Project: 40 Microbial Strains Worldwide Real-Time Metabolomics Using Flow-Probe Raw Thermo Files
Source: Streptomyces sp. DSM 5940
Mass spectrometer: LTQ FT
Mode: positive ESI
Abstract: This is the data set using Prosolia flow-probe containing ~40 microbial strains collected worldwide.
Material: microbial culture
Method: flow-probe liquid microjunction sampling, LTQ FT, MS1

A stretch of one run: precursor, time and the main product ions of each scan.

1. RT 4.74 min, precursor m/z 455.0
394.9  100%, 437.1  80%, 436.0  65%, 407.9  55%, 408.8  55%, 444.7  43%, 382.1  43%, 445.3  35%, 438.2  33%, 426.9  30%, 439.9  28%, 397.0  26%, 412.0  23%, 446.1  21%, 363.8  18%, 440.9  16%, 396.0  16%, 373.4  13%

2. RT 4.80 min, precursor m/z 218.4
160.8  100%, 151.9  73%, 200.9  40%, 209.0  40%, 203.0  30%, 199.9  28%, 196.7  27%, 188.0  23%, 195.9  23%, 181.9  15%, 191.0  10%, 194.0  9%, 148.8  9%, 169.8  9%, 188.9  9%, 175.0  9%, 133.0  7%, 159.0  7%

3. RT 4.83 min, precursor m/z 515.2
497.1  100%, 498.1  76%, 496.1  65%, 442.0  51%, 453.1  47%, 434.2  40%, 454.2  37%, 441.1  25%, 425.1  21%, 452.1  20%, 434.9  19%, 443.1  19%, 426.1  19%, 499.1  18%, 385.1  17%, 470.1  17%, 344.1  17%, 471.1  17%

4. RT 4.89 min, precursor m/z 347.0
184.9  100%, 261.8  99%, 328.0  46%, 229.1  38%, 329.1  28%, 330.1  20%, 246.0  20%, 301.1  17%, 227.1  15%, 302.2  12%, 186.0  12%, 318.2  9%, 247.1  9%, 263.9  8%, 317.1  7%, 275.2  6%, 265.1  5%, 300.2  5%

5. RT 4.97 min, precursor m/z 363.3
281.0  100%, 345.0  56%, 344.1  22%, 281.7  21%, 321.1  20%, 353.0  20%, 272.1  17%, 353.6  15%, 339.8  10%, 354.2  9%, 319.0  9%, 346.1  8%, 318.1  7%, 341.3  7%, 322.0  7%, 317.2  7%, 338.8  6%, 320.0  6%

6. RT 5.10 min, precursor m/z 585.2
525.9  100%, 567.2  64%, 453.9  44%, 498.0  44%, 566.1  35%, 524.9  31%, 458.1  31%, 437.9  31%, 527.0  27%, 541.1  24%, 568.3  21%, 497.0  19%, 458.7  16%, 481.9  14%, 540.1  14%, 499.0  13%, 465.2  13%, 466.1  13%

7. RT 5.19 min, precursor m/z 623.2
563.8  100%, 605.1  89%, 453.0  67%, 604.0  56%, 451.3  52%, 606.1  30%, 520.0  27%, 579.0  27%, 562.8  25%, 578.1  23%, 607.0  22%, 393.1  16%, 577.1  14%, 461.1  14%, 549.5  13%, 410.2  13%, 592.2  12%, 568.1  11%

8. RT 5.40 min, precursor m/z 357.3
285.9  100%, 268.0  97%, 286.8  68%, 268.9  67%, 267.0  46%, 284.9  45%, 340.2  26%, 270.0  17%, 339.0  11%, 287.9  10%, 341.1  7%, 338.1  5%, 271.0  4%

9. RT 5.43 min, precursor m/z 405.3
284.9  100%, 344.7  39%, 387.1  17%, 386.2  13%, 388.1  12%, 326.8  7%, 323.9  7%, 314.9  6%, 360.2  3%

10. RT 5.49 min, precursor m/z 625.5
419.1  100%, 607.3  41%, 420.1  16%, 606.2  15%, 365.3  14%, 437.2  13%, 351.2  9%, 608.4  8%, 454.0  8%, 565.0  7%, 565.9  7%, 552.1  6%, 453.1  5%, 493.1  5%, 455.0  5%, 463.0  5%, 580.1  4%, 590.1  4%

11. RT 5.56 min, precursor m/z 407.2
286.8  100%, 346.9  42%, 389.1  32%, 388.1  28%, 325.9  25%, 390.2  21%, 325.0  20%, 345.9  12%, 316.9  11%, 328.9  10%, 398.3  9%, 285.9  9%, 277.1  9%, 397.3  9%, 290.1  9%, 245.0  8%, 376.0  7%, 363.1  7%

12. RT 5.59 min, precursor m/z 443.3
280.8  100%, 362.1  76%, 425.1  68%, 434.0  52%, 399.2  40%, 424.1  38%, 398.1  37%, 262.8  35%, 353.0  33%, 382.9  33%, 435.0  31%, 407.0  29%, 413.0  27%, 433.0  26%, 396.9  26%, 400.2  25%, 426.2  24%, 272.1  21%

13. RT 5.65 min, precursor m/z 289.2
228.8  100%, 270.9  77%, 210.9  42%, 272.0  34%, 222.8  27%, 270.1  24%, 280.0  22%, 245.0  21%, 273.0  20%, 243.0  18%, 186.9  17%, 227.9  11%, 259.0  11%, 252.9  11%, 230.9  10%, 246.9  9%, 260.9  9%, 260.1  9%

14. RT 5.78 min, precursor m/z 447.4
437.2  100%, 429.2  62%, 432.2  55%, 438.4  50%, 437.8  49%, 433.0  48%, 428.1  39%, 386.9  36%, 430.1  34%, 284.9  23%, 431.1  23%, 342.2  19%, 166.0  17%, 340.1  17%, 383.1  17%, 328.1  15%, 322.1  15%, 411.0  14%

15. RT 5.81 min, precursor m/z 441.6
278.8  100%, 431.4  53%, 423.1  53%, 426.3  46%, 260.9  34%, 315.1  30%, 396.2  26%, 405.0  26%, 424.1  23%, 422.1  22%, 399.2  20%, 432.4  20%, 427.1  18%, 398.2  15%, 381.0  15%, 352.1  11%, 342.9  10%, 280.0  9%

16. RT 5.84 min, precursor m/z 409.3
288.9  100%, 348.8  42%, 390.1  27%, 391.2  26%, 392.1  13%, 237.1  13%, 277.1  13%, 399.3  12%, 287.9  12%, 327.0  11%, 347.9  11%, 319.0  8%, 330.8  7%, 120.0  7%, 296.9  6%, 290.0  5%, 380.9  5%, 401.0  4%

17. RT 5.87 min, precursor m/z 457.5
438.1  100%, 439.2  90%, 440.2  66%, 359.2  51%, 298.1  49%, 397.0  49%, 447.2  39%, 441.1  38%, 428.8  34%, 382.2  29%, 375.0  27%, 412.1  26%, 449.1  25%, 410.1  23%, 411.0  23%, 448.2  22%, 326.1  21%, 427.0  21%

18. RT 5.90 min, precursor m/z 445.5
435.2  100%, 436.2  98%, 282.9  69%, 432.2  54%, 429.0  50%, 431.1  49%, 427.1  45%, 437.1  43%, 430.1  40%, 428.1  37%, 383.2  36%, 400.1  27%, 426.1  26%, 355.0  23%, 385.2  21%, 264.9  19%, 322.1  16%, 282.0  13%

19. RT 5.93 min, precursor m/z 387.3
369.0  100%, 368.1  75%, 367.0  32%, 370.0  31%, 326.9  29%, 341.1  25%, 314.0  23%, 305.2  22%, 342.0  21%, 377.9  20%, 343.0  18%, 313.1  17%, 285.0  13%, 357.1  13%, 340.0  13%, 315.1  11%, 378.7  11%, 329.0  10%

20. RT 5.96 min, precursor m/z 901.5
883.3  100%, 884.3  46%, 882.3  44%, 871.4  17%, 853.3  15%, 854.4  9%, 872.3  8%, 870.4  6%, 852.4  5%

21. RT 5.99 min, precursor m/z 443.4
280.8  100%, 362.1  84%, 425.1  51%, 353.1  41%, 424.1  40%, 434.0  38%, 272.1  37%, 383.2  34%, 398.1  34%, 426.2  33%, 407.0  29%, 435.3  28%, 263.0  28%, 400.2  27%, 397.0  23%, 428.2  20%, 399.2  20%, 355.2  18%

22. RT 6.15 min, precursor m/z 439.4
425.3  100%, 430.2  58%, 426.0  49%, 431.1  35%, 424.3  20%, 420.1  17%, 421.2  17%, 422.1  15%, 429.2  12%, 276.1  10%, 378.9  10%, 396.1  10%, 417.2  8%, 394.0  6%, 292.0  6%, 416.4  6%, 277.2  5%, 323.2  4%

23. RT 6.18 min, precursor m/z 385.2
367.0  100%, 340.0  75%, 339.0  68%, 366.0  51%, 356.1  48%, 368.0  42%, 312.0  25%, 338.1  23%, 341.0  23%, 324.2  14%, 311.0  11%, 357.1  11%, 375.1  10%, 258.0  9%, 313.1  9%, 276.0  8%, 342.0  7%, 355.2  6%

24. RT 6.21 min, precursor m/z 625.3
419.1  100%, 607.3  78%, 365.3  35%, 606.1  25%, 351.4  21%, 608.2  19%, 420.2  17%, 437.2  16%, 383.3  13%, 580.1  9%, 453.0  8%, 507.2  8%, 369.3  7%, 565.0  6%, 589.9  6%, 588.9  6%, 454.2  5%, 552.2  5%

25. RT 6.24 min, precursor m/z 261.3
131.9  100%, 243.0  72%, 245.9  69%, 244.0  56%, 242.1  30%, 217.0  27%, 233.0  19%, 85.9  19%, 245.0  18%, 188.8  17%, 234.0  14%, 246.9  13%, 252.4  10%, 218.1  10%, 232.1  9%, 194.9  9%, 201.0  9%, 220.9  9%

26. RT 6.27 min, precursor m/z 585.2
567.2  100%, 459.1  92%, 458.2  77%, 566.2  75%, 526.0  71%, 497.9  49%, 541.2  45%, 568.2  38%, 525.0  37%, 540.1  34%, 465.2  34%, 575.2  33%, 454.1  32%, 466.2  28%, 438.0  25%, 436.1  25%, 554.5  23%, 569.3  20%

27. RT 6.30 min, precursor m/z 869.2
851.4  100%, 527.0  53%, 849.4  52%, 850.3  42%, 852.5  32%, 697.2  19%, 823.0  18%, 839.3  17%, 698.1  16%, 832.0  13%, 414.1  11%, 824.1  10%, 821.4  8%, 807.3  8%, 821.9  7%, 688.2  7%, 326.3  7%, 819.5  7%

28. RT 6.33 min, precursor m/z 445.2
435.2  100%, 436.0  85%, 383.1  51%, 282.9  48%, 431.2  39%, 430.2  37%, 437.1  36%, 427.1  28%, 432.3  28%, 355.2  26%, 400.1  24%, 426.1  23%, 428.1  19%, 429.1  19%, 281.9  16%, 423.1  14%, 385.0  14%, 353.1  13%

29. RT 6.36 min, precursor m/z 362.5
281.1  100%, 344.1  41%, 353.0  31%, 345.0  31%, 321.1  25%, 272.0  18%, 343.1  16%, 317.1  10%, 282.0  9%, 339.8  8%, 353.7  7%, 318.1  6%, 319.1  6%, 338.2  6%, 338.9  6%, 331.2  5%, 332.0  5%, 322.1  5%

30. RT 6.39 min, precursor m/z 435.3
417.1  100%, 418.1  67%, 416.2  65%, 353.1  61%, 354.0  48%, 426.0  33%, 344.2  30%, 360.2  28%, 425.1  26%, 421.4  24%, 376.9  21%, 389.1  20%, 345.3  20%, 420.3  19%, 404.1  17%, 375.0  16%, 355.2  16%, 376.0  16%
